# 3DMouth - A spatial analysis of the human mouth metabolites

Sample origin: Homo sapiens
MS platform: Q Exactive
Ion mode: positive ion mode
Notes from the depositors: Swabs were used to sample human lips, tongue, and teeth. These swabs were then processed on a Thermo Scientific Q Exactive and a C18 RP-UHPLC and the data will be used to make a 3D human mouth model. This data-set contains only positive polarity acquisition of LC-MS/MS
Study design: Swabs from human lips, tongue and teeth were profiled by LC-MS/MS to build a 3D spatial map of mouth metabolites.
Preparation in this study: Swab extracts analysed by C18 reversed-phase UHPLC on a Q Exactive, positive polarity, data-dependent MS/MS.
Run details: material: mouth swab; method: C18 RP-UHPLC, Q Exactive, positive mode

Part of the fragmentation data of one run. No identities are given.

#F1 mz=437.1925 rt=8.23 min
productMz = 89.0602; h = 18
productMz = 189.0079; h = 18
productMz = 200.2370; h = 89
productMz = 201.2436; h = 31
productMz = 301.2103; h = 14
productMz = 331.1774; h = 32
productMz = 333.1732; h = 23
productMz = 349.1872; h = 20
productMz = 351.1828; h = 26
productMz = 437.1927; h = 100

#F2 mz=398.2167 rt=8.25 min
productMz = 118.9677; h = 49
productMz = 175.0086; h = 69
productMz = 176.9878; h = 94
productMz = 179.0035; h = 60
productMz = 191.0037; h = 94
productMz = 333.1796; h = 100
productMz = 334.1824; h = 43
productMz = 351.1830; h = 88
productMz = 352.1867; h = 46
productMz = 353.1885; h = 46

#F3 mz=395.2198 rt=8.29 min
productMz = 116.9721; h = 39
productMz = 158.9950; h = 35
productMz = 173.0106; h = 63
productMz = 174.9922; h = 90
productMz = 177.0079; h = 45
productMz = 189.0055; h = 87
productMz = 331.1773; h = 100
productMz = 333.1724; h = 34
productMz = 349.1879; h = 87
productMz = 367.1989; h = 29

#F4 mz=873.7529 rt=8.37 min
productMz = 103.0758; h = 5
productMz = 200.2371; h = 100
productMz = 201.2406; h = 12
productMz = 270.3195; h = 13

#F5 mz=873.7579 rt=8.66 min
productMz = 103.0756; h = 7
productMz = 200.2371; h = 100
productMz = 201.2407; h = 13
productMz = 270.3150; h = 18
productMz = 271.3189; h = 4

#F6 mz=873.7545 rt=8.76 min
productMz = 103.0757; h = 11
productMz = 200.2371; h = 100
productMz = 201.2405; h = 12
productMz = 270.3153; h = 17

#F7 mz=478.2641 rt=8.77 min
productMz = 98.9845; h = 100
productMz = 155.0705; h = 37
productMz = 173.0833; h = 7
productMz = 200.2399; h = 6
productMz = 207.1412; h = 4
productMz = 217.1093; h = 8
productMz = 242.2890; h = 5
productMz = 283.2658; h = 7
productMz = 433.2059; h = 47
productMz = 472.5291; h = 5

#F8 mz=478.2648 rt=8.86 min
productMz = 98.9845; h = 100
productMz = 155.0702; h = 30
productMz = 173.0821; h = 6
productMz = 200.2397; h = 14
productMz = 217.1094; h = 6
productMz = 242.2867; h = 8
productMz = 389.1867; h = 5
productMz = 411.1676; h = 5
productMz = 433.2052; h = 34
productMz = 478.2704; h = 6

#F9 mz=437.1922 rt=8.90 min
productMz = 85.1023; h = 3
productMz = 89.0611; h = 24
productMz = 98.9845; h = 26
productMz = 133.0876; h = 8
productMz = 200.2371; h = 67
productMz = 201.2405; h = 27
productMz = 239.1521; h = 6
productMz = 270.3188; h = 3
productMz = 393.3287; h = 6
productMz = 437.1927; h = 100

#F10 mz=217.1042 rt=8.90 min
productMz = 83.0505; h = 13
productMz = 101.0601; h = 12
productMz = 111.0442; h = 60
productMz = 126.1293; h = 14
productMz = 129.0546; h = 21
productMz = 155.0701; h = 100
productMz = 156.0736; h = 10
productMz = 172.1330; h = 42
productMz = 173.0807; h = 82
productMz = 175.0981; h = 10

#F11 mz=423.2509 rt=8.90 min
productMz = 116.9721; h = 31
productMz = 158.9949; h = 32
productMz = 173.0106; h = 48
productMz = 174.9901; h = 79
productMz = 177.0078; h = 55
productMz = 189.0055; h = 90
productMz = 203.0210; h = 31
productMz = 359.2085; h = 100
productMz = 361.2038; h = 30
productMz = 377.2196; h = 61

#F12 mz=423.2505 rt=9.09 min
productMz = 89.0602; h = 33
productMz = 116.9720; h = 33
productMz = 158.9948; h = 32
productMz = 173.0107; h = 54
productMz = 174.9900; h = 70
productMz = 177.0053; h = 43
productMz = 189.0055; h = 86
productMz = 203.0209; h = 33
productMz = 359.2087; h = 100
productMz = 377.2197; h = 65

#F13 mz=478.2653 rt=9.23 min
productMz = 98.9844; h = 100
productMz = 114.1035; h = 5
productMz = 155.0718; h = 24
productMz = 200.2397; h = 21
productMz = 201.2434; h = 5
productMz = 242.2869; h = 8
productMz = 261.2407; h = 5
productMz = 262.0135; h = 5
productMz = 306.9978; h = 5
productMz = 433.2052; h = 31

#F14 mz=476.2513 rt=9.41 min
productMz = 87.0929; h = 6
productMz = 98.9855; h = 17
productMz = 155.0702; h = 55
productMz = 173.0826; h = 13
productMz = 200.2374; h = 100
productMz = 201.2408; h = 25
productMz = 217.1092; h = 6
productMz = 389.1870; h = 8
productMz = 433.2057; h = 40
productMz = 434.2194; h = 13

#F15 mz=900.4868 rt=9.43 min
productMz = 87.0452; h = 4
productMz = 89.0611; h = 14
productMz = 95.0171; h = 8
productMz = 103.0756; h = 100
productMz = 104.0798; h = 4
productMz = 133.0873; h = 8
productMz = 147.0485; h = 5
productMz = 147.1013; h = 19

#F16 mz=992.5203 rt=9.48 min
productMz = 89.0602; h = 12
productMz = 95.0173; h = 7
productMz = 103.0757; h = 100
productMz = 133.0876; h = 6
productMz = 147.0485; h = 6
productMz = 147.1015; h = 18
productMz = 225.0460; h = 5

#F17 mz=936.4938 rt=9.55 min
productMz = 89.0601; h = 13
productMz = 95.0163; h = 14
productMz = 103.0756; h = 100
productMz = 133.0873; h = 8
productMz = 147.0488; h = 6
productMz = 147.1014; h = 14
productMz = 225.0433; h = 11

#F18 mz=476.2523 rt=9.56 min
productMz = 98.9853; h = 4
productMz = 155.0700; h = 51
productMz = 156.0745; h = 8
productMz = 173.0832; h = 14
productMz = 200.2369; h = 100
productMz = 201.2403; h = 22
productMz = 433.2064; h = 26
productMz = 434.2143; h = 4

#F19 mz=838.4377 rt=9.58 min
productMz = 89.0603; h = 10
productMz = 95.0172; h = 7
productMz = 103.0757; h = 100
productMz = 104.0801; h = 6
productMz = 133.0874; h = 7
productMz = 147.0490; h = 7
productMz = 147.1016; h = 18
productMz = 225.0455; h = 5
productMz = 299.0663; h = 6

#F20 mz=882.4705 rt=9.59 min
productMz = 89.0611; h = 11
productMz = 95.0172; h = 6
productMz = 103.0757; h = 100
productMz = 147.0487; h = 8
productMz = 147.1014; h = 20
productMz = 225.0465; h = 7

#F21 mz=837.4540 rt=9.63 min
productMz = 89.0602; h = 14
productMz = 91.0588; h = 6
productMz = 95.0172; h = 8
productMz = 103.0757; h = 100
productMz = 104.0803; h = 5
productMz = 133.0876; h = 6
productMz = 147.0489; h = 8
productMz = 147.1015; h = 15
productMz = 225.0459; h = 6
productMz = 299.0655; h = 6

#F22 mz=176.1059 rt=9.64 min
productMz = 82.0531; h = 32
productMz = 93.0452; h = 8
productMz = 94.0530; h = 17
productMz = 95.0608; h = 22
productMz = 108.0685; h = 10
productMz = 134.0712; h = 57
productMz = 135.0791; h = 100
productMz = 136.0859; h = 15
productMz = 161.0819; h = 9
productMz = 176.1057; h = 59

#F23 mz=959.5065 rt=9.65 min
productMz = 89.0602; h = 12
productMz = 91.0584; h = 4
productMz = 95.0173; h = 7
productMz = 103.0757; h = 100
productMz = 104.0801; h = 5
productMz = 133.0874; h = 5
productMz = 147.0490; h = 6
productMz = 147.1015; h = 19
productMz = 225.0465; h = 6
productMz = 299.0665; h = 5

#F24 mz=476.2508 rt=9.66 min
productMz = 87.0923; h = 4
productMz = 98.9845; h = 59
productMz = 111.0453; h = 5
productMz = 155.0722; h = 48
productMz = 173.0832; h = 14
productMz = 200.2371; h = 100
productMz = 201.2404; h = 21
productMz = 217.1100; h = 10
productMz = 433.2050; h = 25
productMz = 434.2190; h = 10

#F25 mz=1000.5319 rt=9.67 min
productMz = 89.0602; h = 13
productMz = 95.0172; h = 7
productMz = 103.0757; h = 100
productMz = 104.0802; h = 6
productMz = 133.0873; h = 5
productMz = 147.0490; h = 6
productMz = 147.1015; h = 20
productMz = 225.0465; h = 5

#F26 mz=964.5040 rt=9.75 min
productMz = 89.0611; h = 12
productMz = 91.0587; h = 4
productMz = 95.0163; h = 7
productMz = 103.0757; h = 100
productMz = 104.0803; h = 5
productMz = 133.0875; h = 6
productMz = 147.0490; h = 8
productMz = 147.1035; h = 20
productMz = 225.0426; h = 6
productMz = 299.0667; h = 5

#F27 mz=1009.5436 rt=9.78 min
productMz = 89.0611; h = 11
productMz = 91.0588; h = 4
productMz = 95.0163; h = 9
productMz = 103.0757; h = 100
productMz = 104.0802; h = 4
productMz = 133.0877; h = 7
productMz = 147.0490; h = 7
productMz = 147.1034; h = 19
productMz = 225.0464; h = 6
productMz = 299.0665; h = 5

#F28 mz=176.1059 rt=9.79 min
productMz = 82.0531; h = 30
productMz = 93.0452; h = 9
productMz = 94.0530; h = 16
productMz = 95.0608; h = 23
productMz = 134.0713; h = 55
productMz = 135.0669; h = 13
productMz = 135.0791; h = 100
productMz = 136.0862; h = 17
productMz = 161.0820; h = 9
productMz = 176.1058; h = 58

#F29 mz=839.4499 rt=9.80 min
productMz = 89.0611; h = 15
productMz = 95.0174; h = 8
productMz = 103.0757; h = 100
productMz = 147.0491; h = 8
productMz = 147.1016; h = 20

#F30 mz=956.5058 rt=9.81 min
productMz = 89.0603; h = 12
productMz = 91.0585; h = 4
productMz = 95.0163; h = 10
productMz = 103.0757; h = 100
productMz = 104.0802; h = 5
productMz = 133.0875; h = 6
productMz = 147.0487; h = 7
productMz = 147.1015; h = 19
productMz = 167.0568; h = 4
productMz = 225.0462; h = 5

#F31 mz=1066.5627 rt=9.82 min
productMz = 89.0601; h = 10
productMz = 95.0173; h = 6
productMz = 103.0757; h = 100
productMz = 104.0803; h = 6
productMz = 133.0876; h = 5
productMz = 147.0492; h = 7
productMz = 147.1014; h = 19
productMz = 225.0462; h = 7

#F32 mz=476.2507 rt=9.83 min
productMz = 85.0771; h = 4
productMz = 98.9856; h = 16
productMz = 155.0702; h = 28
productMz = 173.0814; h = 6
productMz = 200.2371; h = 100
productMz = 201.2406; h = 19
productMz = 217.1095; h = 4
productMz = 433.2069; h = 25
productMz = 434.2159; h = 7

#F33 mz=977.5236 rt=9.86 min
productMz = 89.0603; h = 13
productMz = 95.0163; h = 7
productMz = 103.0757; h = 100
productMz = 104.0803; h = 5
productMz = 133.0876; h = 6
productMz = 147.0470; h = 7
productMz = 147.1014; h = 20
productMz = 167.0576; h = 5
productMz = 225.0423; h = 7
productMz = 299.0657; h = 4

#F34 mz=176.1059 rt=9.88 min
productMz = 82.0531; h = 32
productMz = 93.0451; h = 9
productMz = 94.0530; h = 16
productMz = 95.0608; h = 23
productMz = 108.0685; h = 9
productMz = 134.0712; h = 55
productMz = 135.0791; h = 100
productMz = 136.0859; h = 13
productMz = 161.0820; h = 9
productMz = 176.1057; h = 57

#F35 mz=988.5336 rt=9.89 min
productMz = 87.0451; h = 4
productMz = 89.0601; h = 13
productMz = 91.0587; h = 6
productMz = 95.0174; h = 6
productMz = 103.0756; h = 100
productMz = 133.0876; h = 4
productMz = 147.0470; h = 8
productMz = 147.1013; h = 24
productMz = 225.0459; h = 7
productMz = 299.0664; h = 5

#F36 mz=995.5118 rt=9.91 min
productMz = 89.0611; h = 11
productMz = 91.0588; h = 5
productMz = 95.0173; h = 7
productMz = 103.0757; h = 100
productMz = 104.0799; h = 4
productMz = 133.0876; h = 7
productMz = 147.0488; h = 6
productMz = 147.1014; h = 17
productMz = 225.0462; h = 5

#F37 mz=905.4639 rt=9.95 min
productMz = 89.0603; h = 13
productMz = 91.0584; h = 5
productMz = 95.0165; h = 10
productMz = 103.0757; h = 100
productMz = 133.0879; h = 6
productMz = 147.0490; h = 6
productMz = 147.1033; h = 16
productMz = 167.0576; h = 6
productMz = 225.0471; h = 6
productMz = 299.0660; h = 6

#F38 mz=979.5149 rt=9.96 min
productMz = 89.0611; h = 12
productMz = 91.0586; h = 5
productMz = 95.0173; h = 7
productMz = 103.0757; h = 100
productMz = 104.0803; h = 5
productMz = 147.0474; h = 7
productMz = 147.1014; h = 17
productMz = 225.0464; h = 6
productMz = 299.0657; h = 7

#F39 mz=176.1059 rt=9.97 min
productMz = 82.0531; h = 32
productMz = 93.0452; h = 10
productMz = 94.0530; h = 20
productMz = 95.0608; h = 24
productMz = 108.0685; h = 11
productMz = 134.0713; h = 65
productMz = 135.0791; h = 100
productMz = 136.0741; h = 9
productMz = 136.0861; h = 16
productMz = 176.1054; h = 51

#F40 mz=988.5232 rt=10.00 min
productMz = 87.0454; h = 5
productMz = 89.0602; h = 12
productMz = 91.0587; h = 6
productMz = 95.0164; h = 9
productMz = 103.0757; h = 100
productMz = 104.0802; h = 5
productMz = 133.0878; h = 5
productMz = 147.0472; h = 7
productMz = 147.1014; h = 15
productMz = 225.0468; h = 6

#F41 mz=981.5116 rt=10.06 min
productMz = 87.0449; h = 5
productMz = 89.0609; h = 11
productMz = 95.0173; h = 9
productMz = 103.0757; h = 100
productMz = 133.0864; h = 5
productMz = 147.0489; h = 7
productMz = 147.1016; h = 20
productMz = 225.0462; h = 7

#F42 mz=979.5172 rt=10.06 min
productMz = 89.0602; h = 11
productMz = 91.0587; h = 6
productMz = 95.0174; h = 8
productMz = 103.0757; h = 100
productMz = 104.0802; h = 6
productMz = 133.0878; h = 5
productMz = 147.0489; h = 5
productMz = 147.1015; h = 17
productMz = 225.0462; h = 5
productMz = 299.0674; h = 7

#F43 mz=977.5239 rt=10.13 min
productMz = 89.0611; h = 11
productMz = 91.0586; h = 5
productMz = 95.0173; h = 7
productMz = 103.0757; h = 100
productMz = 104.0802; h = 5
productMz = 133.0877; h = 7
productMz = 147.0470; h = 10
productMz = 147.1015; h = 18
productMz = 225.0464; h = 6
productMz = 285.0145; h = 5

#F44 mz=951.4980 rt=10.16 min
productMz = 89.0611; h = 12
productMz = 95.0172; h = 8
productMz = 103.0757; h = 100
productMz = 133.0874; h = 9
productMz = 147.0492; h = 7
productMz = 147.1013; h = 17
productMz = 225.0461; h = 8

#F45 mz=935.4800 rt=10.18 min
productMz = 89.0602; h = 13
productMz = 95.0173; h = 8
productMz = 103.0757; h = 100
productMz = 104.0802; h = 7
productMz = 133.0877; h = 6
productMz = 147.0488; h = 7
productMz = 147.1035; h = 17
productMz = 225.0463; h = 5
productMz = 299.0670; h = 7

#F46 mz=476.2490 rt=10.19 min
productMz = 130.1602; h = 4
productMz = 155.0723; h = 20
productMz = 173.0828; h = 6
productMz = 200.2371; h = 100
productMz = 201.2408; h = 26
productMz = 433.2072; h = 19
productMz = 434.2155; h = 5

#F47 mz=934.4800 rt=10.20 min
productMz = 89.0611; h = 8
productMz = 95.0172; h = 7
productMz = 103.0757; h = 100
productMz = 104.0804; h = 7
productMz = 133.0877; h = 6
productMz = 147.0494; h = 7
productMz = 147.1015; h = 15
productMz = 225.0465; h = 6
productMz = 270.3197; h = 12
productMz = 271.3234; h = 8

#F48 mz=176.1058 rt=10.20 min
productMz = 82.0531; h = 33
productMz = 93.0452; h = 9
productMz = 94.0530; h = 18
productMz = 95.0608; h = 25
productMz = 108.0684; h = 10
productMz = 134.0713; h = 56
productMz = 135.0791; h = 100
productMz = 136.0862; h = 15
productMz = 161.0819; h = 9
productMz = 176.1057; h = 58

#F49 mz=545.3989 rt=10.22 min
productMz = 200.2371; h = 100
productMz = 201.2406; h = 18
productMz = 270.3151; h = 17

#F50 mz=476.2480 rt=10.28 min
productMz = 85.0769; h = 4
productMz = 155.0704; h = 23
productMz = 173.0827; h = 7
productMz = 200.2370; h = 100
productMz = 201.2405; h = 23
productMz = 217.1099; h = 5
productMz = 433.2066; h = 19

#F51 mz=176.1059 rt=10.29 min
productMz = 82.0531; h = 33
productMz = 93.0452; h = 8
productMz = 94.0530; h = 19
productMz = 95.0609; h = 23
productMz = 108.0685; h = 10
productMz = 134.0713; h = 61
productMz = 135.0792; h = 100
productMz = 136.0857; h = 12
productMz = 161.0820; h = 10
productMz = 176.1058; h = 55

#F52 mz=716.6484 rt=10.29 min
productMz = 89.0606; h = 18
productMz = 90.1184; h = 6
productMz = 103.0757; h = 48
productMz = 147.1032; h = 9
productMz = 270.3149; h = 100
productMz = 271.3224; h = 14
productMz = 347.2699; h = 6
productMz = 348.4275; h = 6

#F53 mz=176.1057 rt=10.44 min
productMz = 82.0531; h = 31
productMz = 93.0452; h = 8
productMz = 94.0530; h = 15
productMz = 95.0608; h = 21
productMz = 108.0685; h = 8
productMz = 134.0713; h = 52
productMz = 135.0791; h = 100
productMz = 136.0857; h = 13
productMz = 161.0820; h = 9
productMz = 176.1057; h = 60

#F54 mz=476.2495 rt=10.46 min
productMz = 155.0701; h = 25
productMz = 173.0830; h = 7
productMz = 200.2370; h = 100
productMz = 201.2407; h = 23
productMz = 217.1098; h = 7
productMz = 433.2064; h = 16

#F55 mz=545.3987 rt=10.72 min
productMz = 200.2371; h = 100
productMz = 201.2405; h = 16
productMz = 270.3155; h = 16

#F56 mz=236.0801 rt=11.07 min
productMz = 84.9601; h = 22
productMz = 155.0703; h = 68
productMz = 163.0278; h = 30
productMz = 169.9330; h = 24
productMz = 183.9122; h = 19
productMz = 201.9224; h = 26
productMz = 203.9384; h = 19
productMz = 213.9224; h = 100
productMz = 214.0855; h = 26
productMz = 236.0804; h = 82

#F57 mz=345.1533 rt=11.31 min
productMz = 84.9609; h = 3
productMz = 141.9603; h = 4
productMz = 155.0719; h = 23
productMz = 161.9675; h = 4
productMz = 173.0821; h = 8
productMz = 217.1091; h = 5
productMz = 226.8957; h = 5
productMz = 253.8835; h = 4
productMz = 322.8656; h = 5
productMz = 345.1517; h = 100

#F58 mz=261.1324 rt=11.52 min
productMz = 84.9608; h = 13
productMz = 111.0454; h = 17
productMz = 149.0237; h = 23
productMz = 155.0702; h = 100
productMz = 156.0753; h = 11
productMz = 173.0809; h = 25
productMz = 224.9012; h = 15
productMz = 237.9080; h = 42
productMz = 255.9215; h = 12
productMz = 261.1326; h = 37

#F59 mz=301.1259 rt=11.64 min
productMz = 211.8918; h = 5
productMz = 213.9087; h = 7
productMz = 224.9012; h = 24
productMz = 236.8787; h = 6
productMz = 251.8894; h = 37
productMz = 254.8507; h = 9
productMz = 254.8917; h = 7
productMz = 256.8904; h = 5
productMz = 278.8751; h = 5
productMz = 301.1254; h = 100

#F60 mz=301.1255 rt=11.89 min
productMz = 84.9608; h = 5
productMz = 88.9544; h = 3
productMz = 206.8896; h = 6
productMz = 224.9001; h = 4
productMz = 251.8883; h = 22
productMz = 254.8537; h = 5
productMz = 254.8881; h = 4
productMz = 275.2325; h = 4
productMz = 277.8661; h = 8
productMz = 301.1254; h = 100

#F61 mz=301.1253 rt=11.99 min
productMz = 195.8963; h = 4
productMz = 199.7763; h = 3
productMz = 208.8853; h = 4
productMz = 224.9009; h = 8
productMz = 251.8894; h = 20
productMz = 254.8507; h = 4
productMz = 254.8894; h = 4
productMz = 301.1251; h = 100
